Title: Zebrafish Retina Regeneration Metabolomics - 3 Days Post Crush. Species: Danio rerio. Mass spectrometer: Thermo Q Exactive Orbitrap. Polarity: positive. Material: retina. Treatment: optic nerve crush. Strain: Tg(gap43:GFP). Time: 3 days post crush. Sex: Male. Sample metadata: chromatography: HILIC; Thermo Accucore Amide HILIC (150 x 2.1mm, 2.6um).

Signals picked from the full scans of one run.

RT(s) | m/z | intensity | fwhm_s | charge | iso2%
557 | 344.875 | 1.4e5 | 21 | - | -
559 | 84.960 | 2.6e6 | 31 | 1 | -
559 | 143.997 | 2.1e6 | 32 | - | -
559 | 214.917 | 1.1e6 | 27 | 1 | -
559 | 232.928 | 6.4e5 | 26 | - | -
559 | 185.023 | 2.2e5 | 34 | - | -
559 | 362.886 | 1.4e5 | 19 | - | -
561 | 129.979 | 2.3e5 | 30 | - | -
561 | 136.931 | 1.9e5 | 68 | - | -
563 | 104.107 | 8.3e5 | 7 | - | -
563 | 282.905 | 5.3e5 | 40 | - | -
564 | 152.947 | 5.1e5 | 121 | - | -
564 | 300.915 | 2.3e5 | 39 | - | -
565 | 195.968 | 2.8e5 | 61 | - | -
565 | 350.892 | 1.8e5 | 40 | - | -
570 | 193.974 | 1.3e5 | 124 | - | -
576 | 204.918 | 2.9e5 | 120 | - | -
579 | 222.929 | 1.7e5 | 120 | - | -
581 | 104.107 | 6.6e5 | 4 | - | -
583 | 103.956 | 2.0e5 | 162 | - | -
584 | 226.900 | 2.0e5 | 109 | - | -
586 | 204.134 | 2.7e6 | 136 | - | -
599 | 205.138 | 2.4e5 | 136 | - | -
600 | 298.187 | 5.2e5 | 34 | - | -
603 | 177.106 | 1.6e5 | 71 | - | -
604 | 178.059 | 6.8e5 | 85 | - | -
607 | 184.078 | 2.1e5 | 48 | - | -
609 | 184.069 | 2.1e5 | 18 | - | -
611 | 181.139 | 5.9e5 | 76 | - | -
611 | 121.966 | 2.3e5 | 156 | - | -
612 | 268.025 | 2.5e5 | 54 | - | -
614 | 184.069 | 2.0e5 | 8 | - | -
615 | 389.121 | 1.4e5 | 37 | - | -
619 | 367.139 | 2.8e5 | 40 | - | -
620 | 222.029 | 2.6e5 | 44 | - | -
620 | 184.069 | 2.4e5 | 17 | - | -
620 | 207.059 | 1.9e5 | 50 | 1 | -
621 | 104.107 | 4.6e5 | 13 | - | -
621 | 132.077 | 3.7e5 | 34 | - | -
621 | 184.070 | 2.2e5 | 10 | - | -
621 | 146.982 | 1.3e5 | 46 | - | -
630 | 146.165 | 3.6e5 | 71 | - | -
630 | 134.081 | 1.6e5 | 74 | - | -
631 | 206.152 | 7.0e5 | 34 | 2 | -
633 | 228.037 | 2.6e5 | 81 | - | -
633 | 326.014 | 2.6e5 | 85 | - | -
644 | 176.128 | 2.2e5 | 74 | - | -
654 | 220.934 | 3.7e5 | 127 | - | -
657 | 288.922 | 3.1e5 | 99 | - | -
658 | 294.888 | 1.3e5 | 102 | - | -
670 | 90.977 | 3.1e5 | 71 | - | -
672 | 226.951 | 2.5e5 | 41 | - | -
677 | 262.907 | 2.7e5 | 41 | - | -
678 | 142.948 | 1.3e6 | 44 | - | -
678 | 164.930 | 8.9e5 | 42 | - | -
683 | 344.058 | 5.2e5 | 47 | - | -
684 | 298.951 | 1.7e5 | 32 | - | -
685 | 366.040 | 2.4e5 | 41 | 1 | -
688 | 320.933 | 1.8e5 | 31 | - | -
692 | 285.952 | 1.3e5 | 72 | - | -
693 | 200.974 | 4.3e5 | 26 | - | -
699 | 173.081 | 3.8e5 | 15 | - | -
699 | 297.082 | 3.2e5 | 22 | - | -
699 | 223.063 | 2.8e5 | 19 | - | -
699 | 99.081 | 2.4e5 | 23 | - | -
699 | 114.074 | 1.5e5 | 18 | - | -
700 | 221.153 | 3.1e5 | 21 | 1 | -
700 | 83.061 | 2.4e5 | 30 | - | -
702 | 137.107 | 1.3e5 | 8 | - | -
704 | 114.066 | 1.6e6 | 255 | - | -
719 | 137.107 | 1.6e5 | 17 | - | -
731 | 137.107 | 1.9e5 | 20 | - | -
745 | 137.107 | 1.9e5 | 13 | - | -
754 | 137.107 | 1.6e5 | 4 | - | -
767 | 149.117 | 6.5e5 | 396 | - | -
769 | 108.081 | 2.9e6 | 15 | - | -
769 | 137.107 | 1.8e5 | 13 | - | -
780 | 163.133 | 5.3e5 | 131 | - | -
780 | 137.107 | 2.0e5 | 9 | - | -
788 | 124.087 | 2.7e6 | 89 | - | -
791 | 137.107 | 1.8e5 | 8 | - | -
804 | 137.107 | 1.9e5 | 4 | - | -
808 | 137.107 | 1.9e5 | 15 | - | -
817 | 124.087 | 2.7e6 | 54 | - | -
817 | 163.133 | 5.1e5 | 12 | - | -
822 | 137.107 | 1.9e5 | 8 | - | -
823 | 149.117 | 6.4e5 | 5 | - | -
827 | 149.117 | 6.3e5 | 8 | - | -
833 | 163.133 | 5.0e5 | 8 | - | -
835 | 122.094 | 2.2e5 | 13 | - | -
839 | 149.117 | 6.6e5 | 19 | - | -
844 | 163.133 | 5.2e5 | 13 | - | -
847 | 122.094 | 3.8e5 | 14 | - | -
855 | 149.117 | 6.2e5 | 18 | - | -
856 | 150.128 | 2.7e6 | 54 | - | -
857 | 163.133 | 5.2e5 | 17 | - | -
872 | 137.107 | 2.0e5 | 49 | - | -
873 | 149.117 | 6.6e5 | 9 | - | -
874 | 163.133 | 5.0e5 | 8 | - | -
880 | 137.107 | 2.0e5 | 12 | - | -
882 | 149.117 | 5.9e5 | 5 | - | -
883 | 163.133 | 5.0e5 | 14 | - | -
